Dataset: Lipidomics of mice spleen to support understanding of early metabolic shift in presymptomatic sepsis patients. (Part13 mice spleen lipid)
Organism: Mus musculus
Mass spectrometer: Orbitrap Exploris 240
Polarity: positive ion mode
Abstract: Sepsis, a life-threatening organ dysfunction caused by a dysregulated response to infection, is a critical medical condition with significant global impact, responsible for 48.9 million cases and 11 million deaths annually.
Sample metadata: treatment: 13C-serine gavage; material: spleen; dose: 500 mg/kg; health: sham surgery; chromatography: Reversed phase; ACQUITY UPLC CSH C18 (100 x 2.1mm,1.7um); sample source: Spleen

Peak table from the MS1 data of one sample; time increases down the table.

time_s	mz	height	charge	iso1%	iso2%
83	594.377	3.9e5	1	41	-
83	449.079	1.0e6	-	-	-
83	431.068	8.1e5	-	-	-
83	356.352	5.4e5	-	-	-
83	251.047	3.3e5	-	-	-
84	402.358	1.4e6	-	-	-
85	512.416	3.4e6	1	30	-
85	270.315	1.4e6	-	-	-
85	219.174	1.1e6	-	-	-
85	526.431	8.8e5	1	27	-
85	494.172	3.1e6	1	36	12
85	203.086	2.9e6	-	-	-
85	375.095	1.9e6	-	-	-
85	250.038	1.7e6	-	-	-
85	454.293	1.7e6	-	-	-
85	528.392	1.2e6	-	-	-
85	623.064	9.3e5	-	-	-
85	482.405	8.6e5	-	-	-
85	228.022	7.0e5	-	-	-
85	524.362	6.1e5	-	-	-
85	489.128	4.6e5	-	-	-
86	248.059	4.0e6	-	-	-
86	227.022	3.8e6	-	-	-
86	449.114	2.7e6	1	28	-
86	576.332	2.6e6	1	36	-
86	207.033	2.3e6	-	-	-
86	226.042	2.1e6	-	-	-
86	283.030	1.6e6	-	-	-
86	322.078	1.5e6	-	-	-
86	227.040	1.3e6	-	-	-
86	229.001	1.1e6	-	-	-
86	241.074	9.3e5	-	-	-
86	227.452	7.9e5	-	-	-
86	552.196	5.1e5	-	-	-
86	249.058	4.9e5	-	-	-
86	342.336	4.8e5	-	-	-
86	359.028	4.5e5	-	-	-
86	285.010	4.1e5	-	-	-
87	468.389	4.0e6	1	22	-
87	256.300	3.2e6	-	-	-
87	341.109	2.0e6	-	-	-
87	590.347	1.0e6	-	-	-
87	462.147	7.2e5	-	-	-
87	639.038	5.1e5	-	-	-
87	209.102	4.9e5	-	-	-
87	360.362	4.6e5	-	-	-
87	399.310	1.1e6	-	-	-
87	558.319	9.8e5	-	-	-
87	357.300	8.0e5	-	-	-
87	227.447	4.1e5	-	-	-
88	224.128	1.0e6	-	-	-
88	407.337	8.5e5	-	-	-
88	417.320	4.4e5	-	-	-
88	209.012	3.3e5	-	-	-
88	424.363	3.1e6	1	32	-
88	438.379	8.9e5	-	-	-
88	388.394	5.7e5	-	-	-
89	487.352	1.1e6	1	36	-
89	344.316	5.6e5	-	-	-
89	470.384	4.0e5	-	-	-
90	452.374	1.9e6	1	28	-
90	480.309	1.2e6	1	29	-
90	368.316	7.3e5	1	30	-
90	394.353	3.3e5	-	-	-
90	250.086	3.1e5	-	-	-
90	377.326	3.8e5	1	29	-
91	363.311	2.1e6	1	20	-
91	380.337	1.7e6	1	21	-
91	480.345	1.1e6	1	25	-
91	368.352	5.9e5	1	28	-
91	286.310	5.0e5	1	19	-
91	436.400	4.9e5	-	-	-
91	431.068	4.8e5	1	34	19
91	352.321	4.8e5	1	28	-
91	387.205	4.1e5	-	-	-
91	324.290	3.9e5	1	20	-
91	686.574	3.0e5	1	49	-
92	523.097	1.9e6	1	50	30
92	540.124	1.2e6	1	53	37
92	548.371	9.8e5	1	35	-
92	344.352	8.1e5	1	22	-
92	319.264	5.7e5	1	25	-
92	568.156	5.3e5	1	45	29
93	412.379	1.0e6	1	29	-
94	319.284	1.8e6	1	21	-
94	336.311	5.9e5	1	16	-
94	414.358	5.8e5	1	35	-
94	392.374	3.9e5	1	27	-
94	710.395	3.8e6	1	42	10
94	373.081	6.8e5	1	28	21
94	370.332	5.2e5	1	25	-
94	333.300	5.0e5	1	20	-
95	637.305	2.0e6	1	39	8
95	682.363	1.9e6	1	36	9
95	482.361	9.7e5	1	26	-
95	696.380	6.4e5	1	44	-
95	595.137	3.2e5	-	-	-
96	510.356	7.5e5	1	30	-
97	438.298	1.9e6	1	25	4
99	409.231	5.5e5	1	30	-
100	508.376	1.4e6	1	28	4
100	504.390	1.0e6	1	33	-
100	532.421	8.8e5	1	30	6
100	441.321	7.9e5	1	25	-
100	381.300	5.9e5	1	23	-
100	481.314	5.8e5	1	32	-
100	476.358	4.8e5	1	36	-
100	219.174	3.8e5	-	-	-
102	464.314	9.2e5	1	21	-
102	694.511	3.4e5	1	42	-
103	540.124	6.0e5	1	48	37
103	568.156	3.7e5	1	42	32
104	345.279	9.6e5	1	24	-
104	523.097	7.4e5	1	46	31
104	505.087	7.4e5	1	47	30
104	429.089	3.5e5	1	38	24
104	344.316	6.3e5	1	21	-
104	650.439	3.8e5	1	41	-
105	462.313	1.2e6	1	32	-
105	389.224	4.9e5	1	26	-
105	434.282	4.8e5	1	34	-
105	650.484	4.5e5	1	41	-
107	606.458	4.9e5	1	41	-
108	402.394	5.1e5	1	28	-
108	464.410	3.1e5	-	-	-
109	369.199	1.7e6	1	26	-
109	312.362	4.0e5	1	20	-
110	382.368	3.9e6	1	28	3
110	521.118	7.7e5	1	48	31
110	354.337	6.2e5	1	22	-
110	373.080	3.2e5	1	30	-
110	214.918	3.1e5	-	-	-
110	300.290	8.4e5	1	23	-
110	562.431	4.2e5	1	38	-
110	399.394	3.3e5	1	30	-
110	402.375	3.2e5	1	24	-
111	370.332	9.0e5	1	23	-
111	930.636	3.3e5	1	54	-
112	672.526	4.3e5	1	40	-
113	523.097	2.0e6	1	47	36
113	540.124	6.1e5	1	39	-
113	886.610	5.4e5	1	57	16
114	568.155	5.0e5	1	59	37
114	540.160	4.9e5	1	48	32
114	408.293	2.8e6	1	28	3
114	470.215	1.6e6	1	27	46
114	628.500	6.3e5	1	33	6
115	842.584	8.9e5	1	50	17
115	369.384	5.4e5	1	23	-
115	546.353	4.4e5	-	-	-
115	450.379	4.1e5	1	29	-
115	530.384	4.0e5	1	36	-
116	427.303	8.0e5	1	27	-
116	387.311	7.2e5	1	22	-
117	454.389	3.7e6	1	29	-
117	846.615	3.2e5	-	-	-
118	798.557	9.5e5	1	54	-
118	354.337	7.4e5	1	22	-
118	584.473	7.1e5	1	32	-
118	369.200	1.6e6	-	-	-
118	326.305	3.5e5	-	-	-
119	754.532	1.1e6	-	-	-
120	225.061	3.8e6	-	-	-
120	599.222	2.1e6	-	-	-
120	268.978	1.8e6	-	-	-
120	227.040	1.6e6	-	-	-
120	267.000	1.4e6	-	-	-
120	598.189	1.3e6	-	-	-
121	568.191	4.1e6	-	-	-
121	248.059	2.6e6	-	-	-
121	581.189	1.7e6	-	-	-
121	227.453	1.4e6	-	-	-
121	226.042	1.3e6	-	-	-
121	503.108	3.2e6	1	36	-
121	227.022	2.9e6	-	-	-
121	569.193	2.5e6	-	-	-
121	285.009	2.2e6	-	-	-
121	207.033	1.8e6	-	-	-
121	536.165	1.3e6	-	-	-
121	227.448	1.2e6	-	-	-
121	610.239	1.2e6	-	-	-
121	250.038	1.2e6	-	-	-
121	229.001	9.6e5	-	-	-
122	429.089	1.1e6	-	-	-
123	574.431	3.0e6	-	-	-
123	523.324	1.8e6	-	-	-
123	546.401	1.3e6	-	-	-
123	496.421	8.0e5	-	-	-
125	714.536	8.2e5	-	-	-
125	523.097	1.2e6	1	46	29
125	270.315	8.9e5	-	-	-
125	667.480	6.3e5	-	-	-
125	568.157	3.7e5	-	-	-
126	224.128	9.8e5	-	-	-
126	540.123	9.4e5	1	47	33
126	480.405	5.1e5	-	-	-
126	422.399	3.8e5	-	-	-
127	452.394	7.6e5	1	30	-
127	598.116	4.2e5	-	-	-
127	670.510	8.9e5	1	37	-
